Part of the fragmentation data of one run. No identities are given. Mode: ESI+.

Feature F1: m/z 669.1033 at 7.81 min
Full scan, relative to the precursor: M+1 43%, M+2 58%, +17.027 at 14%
206.0608 36
231.0574 36
266.9490 73
274.1263 36
288.0886 36
288.9933 36
290.0838 36
320.9693 55
360.0049 36
362.0129 55
364.0211 91
377.9802 36
395.9935 322
540.0496 120
594.0654 189
651.1071 73
667.1120 145
669.1099 999

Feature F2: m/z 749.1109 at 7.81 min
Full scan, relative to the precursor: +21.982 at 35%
215.8518 37
301.0696 37
563.7570 37
633.0880 37
651.1321 999
669.1063 92
669.3681 55

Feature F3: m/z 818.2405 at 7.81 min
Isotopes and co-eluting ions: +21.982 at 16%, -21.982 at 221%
70.0632 34
86.1003 34
136.0525 17
142.1452 17
146.9861 34
149.9417 17
152.8919 17
184.0797 161
206.0608 342
222.0340 17
232.1332 17
260.9102 17
287.2043 17
355.0807 17
378.9508 17
635.1902 85
651.1321 91
818.2363 999

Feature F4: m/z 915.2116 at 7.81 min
136.0804 45
198.2047 22
206.0608 67
232.9840 22
237.0560 22
267.0179 22
301.1843 22
302.2437 22
308.1064 281
331.1963 45
583.0732 67
614.2032 45
632.1407 45
635.1689 45
712.1277 999
818.2524 159
826.2316 45
915.2006 90

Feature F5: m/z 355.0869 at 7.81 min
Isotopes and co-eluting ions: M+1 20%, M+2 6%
62.9384 333
72.9773 333
74.0014 333
76.0267 333
84.0779 333
85.0329 333
86.0976 666
116.1318 333
130.0516 333
131.0504 666
145.0027 333
148.1470 333
163.0417 333
163.9978 333
170.9173 333
177.0398 999
184.0777 333
201.0501 333

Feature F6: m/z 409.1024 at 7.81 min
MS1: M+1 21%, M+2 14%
75.9030 151
77.0349 151
86.1041 151
87.1007 151
121.8713 151
122.0607 151
145.9265 151
155.0175 151
179.0256 151
180.0651 151
184.0758 151
191.1827 151
199.0881 302
231.0509 999
232.7480 151
244.1404 151
254.1264 151
265.0167 151

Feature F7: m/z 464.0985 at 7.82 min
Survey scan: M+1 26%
234.0642 22
252.0828 999

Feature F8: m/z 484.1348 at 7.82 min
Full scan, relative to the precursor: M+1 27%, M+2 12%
130.0516 194
131.0456 91
145.0670 47
177.0379 501
179.0538 155
181.0660 47
199.0821 59
209.0146 214
211.0268 262
231.0509 497
235.0306 310
252.0806 490
256.1017 38
257.0877 47
298.0630 47
355.0885 999
409.1016 220
484.1353 55

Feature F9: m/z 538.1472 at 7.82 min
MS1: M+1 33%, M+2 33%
72.0820 63
130.0500 63
148.0939 63
155.0857 63
177.0379 94
199.0861 94
211.0248 94
221.0508 63
231.0530 999
235.0327 63
265.0350 125
281.0569 94
282.0662 63
288.0789 63
322.0704 94
355.0779 174
409.1044 470
515.8006 63

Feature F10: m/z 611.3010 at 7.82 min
53.8956 71
60.0817 71
83.8835 71
148.0700 142
153.0639 71
168.0849 71
177.1689 71
184.0758 999
190.1717 71
192.0251 71
204.0984 71
221.0905 71
221.8685 71
231.0637 142
243.0524 71
355.0806 283
356.0956 213
538.1730 142

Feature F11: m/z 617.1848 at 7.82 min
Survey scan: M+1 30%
177.0342 72
179.0350 96
199.0801 72
213.0241 72
233.0483 174
237.0256 120
239.0225 96
357.0828 526
358.0847 382
359.0880 999
412.1088 96
413.0880 219
486.1381 120
487.1425 119
488.1357 582
542.1580 391
599.1696 294
617.1844 575

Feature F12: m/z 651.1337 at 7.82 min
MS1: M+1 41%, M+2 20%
184.0796 12
213.0282 12
312.0708 12
326.0169 12
344.0399 25
346.0526 12
357.0828 12
359.0853 19
378.0320 31
393.0567 12
473.0886 12
488.1574 19
522.0947 119
576.1032 31
617.1810 25
633.1301 60
634.1030 19
651.1318 999

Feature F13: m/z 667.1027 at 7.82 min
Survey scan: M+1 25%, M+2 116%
135.1213 157
231.0509 235
252.0226 157
288.0693 392
290.9724 157
310.0210 157
360.0047 314
361.0187 157
362.0234 314
394.0046 392
435.0288 314
463.0247 157
538.0524 497
574.0609 157
592.0869 495
633.1195 235
649.0965 474
651.1354 999

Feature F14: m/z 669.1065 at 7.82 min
184.0815 27
231.0551 27
266.9558 27
274.1145 27
288.0741 45
300.9963 27
318.0251 27
320.9591 60
330.0309 27
362.0074 27
364.0210 67
395.9989 204
437.0214 97
540.0624 97
594.0822 87
651.0996 64
667.1008 55
669.1024 999

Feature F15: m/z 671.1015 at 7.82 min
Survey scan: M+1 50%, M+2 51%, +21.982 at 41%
161.9918 30
231.0573 30
268.9526 30
274.1169 30
288.0693 30
299.1461 30
322.9638 45
364.0237 45
366.0213 60
395.9989 45
397.9926 228
542.0532 60
542.1547 75
596.0741 83
653.0986 60
669.0988 158
669.3896 45
671.1033 999

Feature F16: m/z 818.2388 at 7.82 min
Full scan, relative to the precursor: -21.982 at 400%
86.0989 45
146.9861 23
147.8324 23
157.0803 23
170.2198 23
184.0796 399
202.1995 23
206.0607 323
207.8033 23
219.7843 23
245.0855 23
254.7922 23
382.7849 45
398.0010 45
596.0672 45
635.1544 114
671.0960 149
818.2400 999

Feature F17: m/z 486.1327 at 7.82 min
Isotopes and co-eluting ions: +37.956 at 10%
79.9093 142
86.0650 142
130.0612 142
131.0456 142
136.0656 915
177.0436 567
179.0388 283
211.0043 283
213.0282 283
233.0633 283
235.0306 283
274.0680 999
293.0738 425
357.0908 567
366.1181 283
368.1080 283
411.1109 283
428.0542 425

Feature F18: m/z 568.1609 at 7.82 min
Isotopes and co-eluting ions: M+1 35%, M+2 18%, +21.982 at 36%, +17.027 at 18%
136.0705 250
177.0361 856
211.0799 333
231.0573 416
235.0241 166
243.0546 250
245.0657 416
252.0851 333
271.0217 250
306.0892 166
346.0735 166
357.0775 166
364.0773 166
421.1072 999
475.1235 416
493.1194 166
532.1325 166
550.1553 733

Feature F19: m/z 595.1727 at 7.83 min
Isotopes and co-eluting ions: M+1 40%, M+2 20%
45.0156 85
130.0516 85
149.0172 85
177.0305 85
181.0717 171
211.0227 171
231.0487 171
256.1129 171
265.0373 171
288.0813 342
322.0704 171
391.0893 256
421.1072 256
466.1145 582
520.1409 171
550.1586 171
577.2709 171
595.1755 999

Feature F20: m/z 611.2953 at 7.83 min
121.0752 67
124.8526 67
140.0999 67
162.1672 67
163.9402 67
169.2000 67
177.0473 67
184.0796 999
184.8584 67
211.0288 134
222.0925 134
226.1616 67
233.8513 67
281.0663 134
355.0885 134
356.0876 201
421.0985 336
595.1823 201

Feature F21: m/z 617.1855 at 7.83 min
177.0417 39
211.0288 29
231.0551 159
235.0284 41
355.0885 999
357.0854 28
358.0873 30
359.0933 40
409.1044 250
421.0985 26
466.1205 45
484.1384 795
488.1263 39
538.1503 230
542.1547 20
595.1789 194
613.1898 519
617.1775 47

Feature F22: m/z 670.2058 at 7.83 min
189.0512 169
256.0972 169
298.0703 254
320.9566 254
355.0885 339
364.0263 254
365.0352 254
396.0045 254
397.0175 339
413.1051 254
466.1205 254
540.0690 254
541.1669 999
542.1678 254
577.1528 254
595.1789 339
617.1844 254
652.0933 254

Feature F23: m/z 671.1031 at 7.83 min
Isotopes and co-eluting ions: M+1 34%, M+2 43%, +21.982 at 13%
244.9887 35
274.1169 35
290.9772 35
322.9613 87
332.0407 35
363.9968 35
366.0186 70
395.9989 35
398.0010 205
421.1014 35
439.0273 35
541.1636 52
542.0434 70
542.1547 52
595.0760 52
596.0809 104
653.0842 87
671.1033 999

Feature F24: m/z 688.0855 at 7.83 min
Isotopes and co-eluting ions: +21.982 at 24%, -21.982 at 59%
126.0616 100
150.0638 100
150.8378 50
168.0704 150
184.0815 50
186.0795 50
204.0944 100
206.0385 50
209.0918 50
224.0362 50
248.0426 100
252.9292 50
266.0496 199
284.0641 999
314.9598 50
326.9438 50
360.7250 50
671.1069 304

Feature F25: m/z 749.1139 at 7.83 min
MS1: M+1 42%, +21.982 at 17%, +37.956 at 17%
243.7870 33
284.0713 33
576.1032 33
651.1283 999

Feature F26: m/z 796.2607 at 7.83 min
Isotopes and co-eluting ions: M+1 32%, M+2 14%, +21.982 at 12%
86.0989 22
184.0796 999

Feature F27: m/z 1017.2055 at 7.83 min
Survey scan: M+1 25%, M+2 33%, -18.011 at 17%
173.8863 24
182.7758 24
184.0815 999
239.7574 24
250.0919 24
281.8231 24
312.7365 24
322.2041 24
345.1721 24
414.0054 24
484.1260 47
583.0594 47
613.1759 485
751.9232 47
796.2552 47
868.4669 47
884.7611 47
1017.1980 95

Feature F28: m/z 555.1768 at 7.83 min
56.8962 333
87.9605 333
96.0411 333
136.0867 333
141.0195 333
151.8542 333
174.8827 333
184.0812 666
231.0591 999
250.9970 333
265.0461 666
279.0761 333
286.3589 333
288.2288 333
297.0905 999
326.1611 333
426.1367 666
537.1751 666

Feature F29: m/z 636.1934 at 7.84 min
176.0051 46
184.0793 92
191.9138 46
224.1810 46
234.0101 46
278.0816 92
296.0909 184
297.0905 92
362.0630 231
363.0718 138
377.0702 92
378.0751 138
506.1172 723
507.1199 999
574.1038 92
618.1616 400
619.1403 138
634.2224 138

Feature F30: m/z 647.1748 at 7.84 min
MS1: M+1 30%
50.9580 25
70.0537 25
86.1001 49
125.0033 49
160.9077 25
173.1326 25
184.0793 999
186.0792 25
240.8965 25
272.1492 25
295.2740 25
340.2130 49
506.1266 49
507.1199 74
518.1165 49
618.1545 49
636.1633 298
638.3062 49

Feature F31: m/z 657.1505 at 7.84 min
74.0617 333
86.0936 333
108.1485 666
126.0582 666
184.0774 999
219.7464 333
254.8188 333
262.8359 333
284.1301 333
302.2871 333
318.0647 333
340.0652 333
345.1951 333
352.0780 333
355.0880 999
528.1032 666
613.1680 666
639.1479 666

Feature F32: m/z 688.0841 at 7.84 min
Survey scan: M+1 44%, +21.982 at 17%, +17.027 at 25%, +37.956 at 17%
62.9662 52
114.9504 52
125.0017 52
126.0598 156
150.0619 104
168.0719 156
184.0812 104
192.9822 104
206.0281 104
248.0378 209
266.0446 261
284.0590 999
340.2078 104
625.6265 104
657.1588 104
657.3569 104
684.9090 104
688.0757 104

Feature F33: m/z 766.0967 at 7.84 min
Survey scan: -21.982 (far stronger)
120.0411 185
128.0447 185
130.0466 185
136.0441 185
145.9042 185
150.8877 185
157.1981 185
177.0209 185
184.0831 370
185.0722 185
284.0685 370
490.9677 370
528.0580 739
530.0072 739
626.0344 999
644.0533 555
666.6462 370
668.0803 370

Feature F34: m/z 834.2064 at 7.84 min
151.0033 69
169.1066 69
179.9800 69
184.0831 139
194.9944 69
198.0382 69
215.1479 69
221.8766 69
222.0378 347
224.9329 69
234.0273 69
236.7375 69
286.7086 69
306.1232 69
399.4063 139
626.0414 139
765.9100 139
834.1991 999

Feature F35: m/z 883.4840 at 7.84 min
92.0265 78
206.7630 39
215.0613 39
218.7601 39
222.0252 39
226.9990 39
227.9761 39
285.1520 39
288.7874 39
300.6863 39
302.3262 39
313.9675 39
381.2297 78
600.3665 78
818.7736 78
834.2032 117
851.4327 78
883.4853 999

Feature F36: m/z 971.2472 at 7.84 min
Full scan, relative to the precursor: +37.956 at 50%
129.8960 117
141.8618 117
163.8662 117
218.2386 234
220.0611 117
223.2309 117
226.0873 117
239.9639 117
243.8612 117
293.7859 117
457.4525 117
624.1580 234
849.1910 234
883.5020 468
883.8237 468
907.2064 234
954.2145 607
971.2380 999

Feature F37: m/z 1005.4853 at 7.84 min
197.1374 41
204.0981 41
205.0912 41
206.0624 41
248.1905 41
265.9896 41
266.2831 41
285.3419 41
292.8905 41
300.8618 41
312.9300 41
331.6588 41
342.0949 41
365.0588 81
971.2643 81
984.5057 81
1002.1342 81
1005.4870 999

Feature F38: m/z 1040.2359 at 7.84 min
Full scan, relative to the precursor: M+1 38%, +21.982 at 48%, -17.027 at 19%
184.0755 118
227.0985 59
230.1904 59
238.8570 59
271.1023 59
291.2045 59
308.2489 59
328.2457 59
390.8275 59
397.8014 59
434.8962 59
484.1408 118
587.2128 59
613.1854 999
635.1606 118
971.5140 118
1002.1431 176
1005.4959 292

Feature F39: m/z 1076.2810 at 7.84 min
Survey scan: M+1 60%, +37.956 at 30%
184.0717 67
191.1261 67
226.1634 67
243.1244 67
245.9528 67
250.0138 67
259.7940 67
306.8391 67
322.2011 67
355.0006 67
364.4469 133
369.9514 67
389.0569 67
484.1408 133
539.8624 67
542.4550 67
613.1819 999
1076.2954 133

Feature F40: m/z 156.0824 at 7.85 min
56.0502 89
56.9662 23
58.0682 66
68.0521 58
72.9376 35
81.0489 58
82.0554 138
83.0641 796
93.0486 375
95.0644 46
110.0745 999

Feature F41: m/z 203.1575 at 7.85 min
46.0663 278
70.0678 999
71.0606 371
72.0831 81
88.0884 249
116.0726 141
158.1333 144

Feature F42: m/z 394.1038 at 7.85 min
43.0599 27
69.0317 27
70.0643 324
71.0630 54
86.0349 81
88.0871 54
97.0533 319
110.0701 27
113.0522 27
116.0711 27
130.0499 27
158.1281 54
182.0827 999
278.1027 54
293.8341 54
309.0686 108
351.8302 54
394.0989 217

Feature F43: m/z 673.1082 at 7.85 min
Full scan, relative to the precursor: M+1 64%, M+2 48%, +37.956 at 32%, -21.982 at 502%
44.0122 77
70.0725 77
86.0975 77
97.0339 77
104.1079 77
110.0760 153
161.8807 77
177.0340 77
182.0865 230
184.0698 77
205.0791 77
215.0139 77
324.8578 153
441.0136 153
544.0568 153
598.0684 153
655.0960 153
673.1062 999

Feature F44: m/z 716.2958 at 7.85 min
65.9299 24
69.0481 24
70.0678 24
86.0988 24
99.9095 24
153.1819 24
165.0557 24
180.0931 999
233.0973 24
264.7099 24
316.8878 49
355.0933 24
370.3651 24
447.6643 24
485.1432 24
547.6850 24
552.1671 24
613.1785 49

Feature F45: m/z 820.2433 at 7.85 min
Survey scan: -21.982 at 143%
70.0678 63
136.0687 63
148.8386 63
178.0302 63
180.0875 126
184.0793 126
206.0705 188
207.0541 63
208.0624 63
238.0346 63
240.1032 63
255.0319 63
283.9027 63
323.3044 63
455.8307 63
500.7094 63
502.4027 126
820.2339 999

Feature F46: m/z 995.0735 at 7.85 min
184.0812 666
205.7619 666
327.7545 666
373.1480 999
415.9114 666
450.2371 666
484.1377 666
498.8997 666
505.1249 666
613.1889 666
644.2459 666
759.0141 666
820.1132 999
820.2299 999
820.4513 666
842.4838 666
863.4037 666
866.2057 666

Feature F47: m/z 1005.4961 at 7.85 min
184.0774 60
184.8848 20
205.2119 20
231.8480 20
239.1243 20
249.1169 20
343.1381 20
370.9766 20
373.6911 20
446.3688 20
453.2270 20
530.2725 20
532.9653 20
613.1854 40
995.0728 40
995.5694 80
996.4166 40
1005.4915 999

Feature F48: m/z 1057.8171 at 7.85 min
86.0975 65
184.0850 43
256.1508 43
274.1188 43
292.8905 43
459.1915 43
671.3717 43
805.3773 43
808.4273 43
947.4931 43
990.5561 43
1005.5048 86
1054.2463 108
1054.4288 136
1054.6206 108
1055.4513 65
1055.5656 65
1057.8177 999

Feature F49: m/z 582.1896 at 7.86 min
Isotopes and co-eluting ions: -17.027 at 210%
99.0559 400
111.1372 200
136.0687 599
145.0330 200
177.0377 200
181.8988 200
184.0870 400
191.8496 200
193.9811 200
209.0590 200
222.1656 200
227.2468 200
308.7426 400
355.0854 799
428.0565 400
453.1313 400
484.1408 400
582.1868 999

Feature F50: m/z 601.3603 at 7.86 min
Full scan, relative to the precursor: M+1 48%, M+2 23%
70.0643 29
98.0625 29
126.0582 43
184.0812 29
195.1299 29
208.2551 29
213.1284 167
279.8867 29
292.1766 29
310.1864 110
389.2427 29
405.9887 29
407.2469 974
503.0929 29
504.3009 230
582.1936 29
601.3552 999

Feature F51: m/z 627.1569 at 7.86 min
136.0539 108
148.0886 108
155.0978 108
159.8665 108
177.0377 108
184.0851 324
184.2186 108
191.0465 108
193.1365 108
195.1161 108
213.1366 108
223.0903 108
234.8665 108
259.0289 108
266.0515 108
363.0933 216
407.2555 539
601.3517 999

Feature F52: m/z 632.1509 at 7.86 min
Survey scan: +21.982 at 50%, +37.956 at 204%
65.0292 153
67.0506 153
126.0961 153
135.9867 153
138.0628 153
162.0256 153
179.0574 458
184.0698 153
227.1091 153
229.2532 153
250.0227 153
275.9250 153
292.9796 153
304.1053 153
308.1009 999
344.0368 153
354.0692 153
355.0986 305

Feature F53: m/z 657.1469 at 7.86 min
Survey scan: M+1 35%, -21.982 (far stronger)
84.0366 500
104.1122 500
112.9267 500
125.0284 500
140.1829 999
140.9677 500
141.1079 500
153.1281 500
177.0321 500
179.0574 500
191.8710 500
208.1618 500
308.0935 999
384.0365 999
444.2010 999
528.1097 999
613.1785 999
639.1338 999

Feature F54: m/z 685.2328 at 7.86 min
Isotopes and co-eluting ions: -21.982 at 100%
70.0690 666
141.8736 333
145.0584 333
163.0684 333
184.0793 999
186.0792 333
187.1793 333
190.7746 333
200.0467 333
212.9807 333
227.1028 333
229.2915 333
229.9134 333
230.1734 333
327.0577 666
429.1127 666
430.1118 666
657.1696 666

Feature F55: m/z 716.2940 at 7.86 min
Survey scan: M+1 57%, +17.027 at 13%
180.0969 999
184.0793 29
713.8075 29
716.3029 29

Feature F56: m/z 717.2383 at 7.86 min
63.9885 34
146.0231 34
152.8430 34
171.0677 34
180.0913 999
181.0941 170
188.9910 34
192.8709 34
205.1838 34
272.8591 34
276.1515 34
285.0334 34
301.7059 34
306.0839 34
557.3010 68
588.1873 170
699.2205 68
717.2285 349

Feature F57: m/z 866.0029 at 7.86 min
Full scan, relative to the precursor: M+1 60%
159.1015 75
163.0056 75
179.1307 75
180.0988 151
184.0717 75
194.8983 75
201.1534 75
240.8050 75
265.2933 75
274.2607 75
279.8444 75
289.2676 75
293.1865 75
305.0963 75
588.1941 151
717.2397 151
717.6651 151
866.0073 999

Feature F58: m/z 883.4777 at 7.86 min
171.0843 93
183.0321 185
184.0793 93
188.0802 93
189.2326 93
204.0921 93
225.9436 93
243.7406 93
291.8716 93
303.8481 93
318.1725 93
326.3719 93
335.0664 93
615.7634 185
859.3945 185
866.0239 278
866.4913 185
883.4896 999

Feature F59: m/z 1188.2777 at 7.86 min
52.9863 196
184.0736 98
217.7573 98
238.2883 98
239.2438 98
264.9249 98
311.1773 98
432.0960 98
477.9545 196
478.5016 98
481.2323 98
526.8541 98
563.1822 98
566.1510 98
613.1785 196
655.8840 196
883.8071 490
1188.2723 999

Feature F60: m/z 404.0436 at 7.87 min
95.0274 38
97.0339 77
112.0533 999
184.0889 38
185.0779 38
221.8745 38
222.1027 38
223.1617 38
224.8402 77
225.0362 77
226.1127 38
226.2458 38
226.7725 77
227.0646 115
228.7598 38
228.8746 38
229.0979 77
237.0426 38

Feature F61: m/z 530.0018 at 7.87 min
97.0353 365
112.0518 730
136.0654 547
184.0774 365
206.0745 182
221.8368 182
244.2191 182
250.1027 365
277.7817 182
278.9565 182
280.9128 999
296.9718 365
301.1618 182
346.2273 182
347.0018 182
376.9447 547
415.9573 547
529.9976 547

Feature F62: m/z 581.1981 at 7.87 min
86.1027 333
110.0583 333
136.0605 333
137.0195 333
147.0677 333
167.0423 333
174.1586 333
184.0812 333
190.0590 333
199.0640 333
201.8936 333
231.0484 666
306.0765 666
323.1200 999
351.0741 666
449.1583 666
452.1596 666
506.1805 999

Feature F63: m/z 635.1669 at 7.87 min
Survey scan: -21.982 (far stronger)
184.0774 14
233.0093 7
278.0863 10
296.1006 10
362.0604 35
377.0730 49
449.0749 10
488.1070 17
489.0763 7
506.1204 291
560.1246 10
573.1412 7
617.1522 35
618.1266 17
633.1611 7
635.1677 999

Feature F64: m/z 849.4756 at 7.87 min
44.0514 165
72.0819 490
230.1222 165
506.1299 295
599.3235 165
635.1606 999
652.0206 275
652.3652 165
652.6990 165
670.3781 165
676.0409 165
708.7363 165
709.7432 165
732.4005 165
755.4254 220
755.7460 275
785.4449 165
849.4778 165

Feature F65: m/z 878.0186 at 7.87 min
70.0702 400
72.0903 400
86.1027 400
184.0679 400
245.1358 400
333.7608 400
505.2860 400
520.2909 400
611.3668 400
612.2914 400
633.4051 400
652.0422 400
675.7084 400
717.9286 799
718.4333 799
746.4752 599
767.4471 599
817.4833 999

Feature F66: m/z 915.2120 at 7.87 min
70.0678 33
179.0592 33
184.0812 22
307.1765 22
308.1034 999
354.1961 22
491.3851 22
511.1854 33
553.9453 22
583.0790 22
613.1890 22
707.6779 22
712.1189 529
797.1030 22
808.8190 22
829.4568 22
856.0154 22
875.3544 22

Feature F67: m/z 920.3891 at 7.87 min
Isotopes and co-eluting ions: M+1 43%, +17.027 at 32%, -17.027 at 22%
138.0562 32
184.0793 32
190.0958 32
204.0901 103
268.0979 65
298.1136 81
308.1009 32
357.1487 192
366.1552 65
393.1760 142
528.2131 480
712.1226 65
758.3096 138
902.3957 48
915.4710 133
915.6411 65
915.8069 65
920.3761 999

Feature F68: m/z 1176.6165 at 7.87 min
184.0774 50
203.9135 17
204.0901 17
210.8020 17
230.8050 17
244.1840 17
263.2029 17
271.2851 17
283.1313 17
283.7867 17
293.8341 17
537.3054 17
543.6046 17
543.7946 17
613.1855 34
920.4102 84
1172.9360 34
1176.6259 999

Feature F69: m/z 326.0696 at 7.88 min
41.0414 333
57.0627 333
59.0490 666
60.0674 333
76.0254 333
84.0456 666
85.0315 666
97.0173 333
111.0217 333
130.0530 999
135.0655 333
146.9909 999
161.0538 666
168.0063 666
181.0675 666
206.0623 999
266.0880 666
283.0342 666

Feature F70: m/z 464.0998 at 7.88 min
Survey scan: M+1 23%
136.0653 27
162.0863 21
251.3131 27
252.0823 999
464.1010 21

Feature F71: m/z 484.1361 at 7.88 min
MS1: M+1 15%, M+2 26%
107.9980 125
130.0546 188
131.0453 125
147.0778 125
177.0395 594
179.0554 125
199.0778 125
209.0162 250
211.0284 188
231.0504 419
235.0323 313
252.0868 628
257.0850 125
337.0861 125
355.0878 999
409.0951 188
421.1035 188
466.1166 125

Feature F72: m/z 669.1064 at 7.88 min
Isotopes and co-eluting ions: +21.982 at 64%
136.0637 133
206.0603 80
261.0049 53
266.9507 53
288.0807 53
306.0812 53
320.9660 106
330.0277 53
348.0836 53
364.0202 106
395.9981 258
410.0479 80
428.0417 53
437.0264 53
540.0646 53
594.0571 106
651.0983 53
669.1083 999

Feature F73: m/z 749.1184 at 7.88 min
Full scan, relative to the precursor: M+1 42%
72.0807 62
158.0114 31
184.0811 31
204.0980 31
206.0643 31
211.9481 31
217.0940 31
230.0454 31
240.2817 31
246.1004 31
255.1552 31
282.1860 31
327.3829 31
337.4035 31
651.1234 999
669.1120 208
669.6937 62
706.1642 62

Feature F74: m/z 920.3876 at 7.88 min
64.0593 91
72.0831 91
168.0719 91
204.0960 91
268.1023 91
298.1110 91
351.1871 91
357.1565 182
366.1551 91
393.1841 227
528.2063 597
613.1782 136
651.1234 182
731.3279 91
740.3094 91
749.3958 91
758.3325 182
920.3926 999

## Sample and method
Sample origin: Homo sapiens
Instrument: ABI Sciex 6600 TripleTOF
Study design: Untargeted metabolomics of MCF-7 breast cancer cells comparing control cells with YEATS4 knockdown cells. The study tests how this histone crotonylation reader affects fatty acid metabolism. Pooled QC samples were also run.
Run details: genotype: wild type; strain: MCF-7; material: breast cancer cells; chromatography: Reversed phase; ACQUITY UPLC BEH Amide (100 x 2.1mm,1.7um)
Project: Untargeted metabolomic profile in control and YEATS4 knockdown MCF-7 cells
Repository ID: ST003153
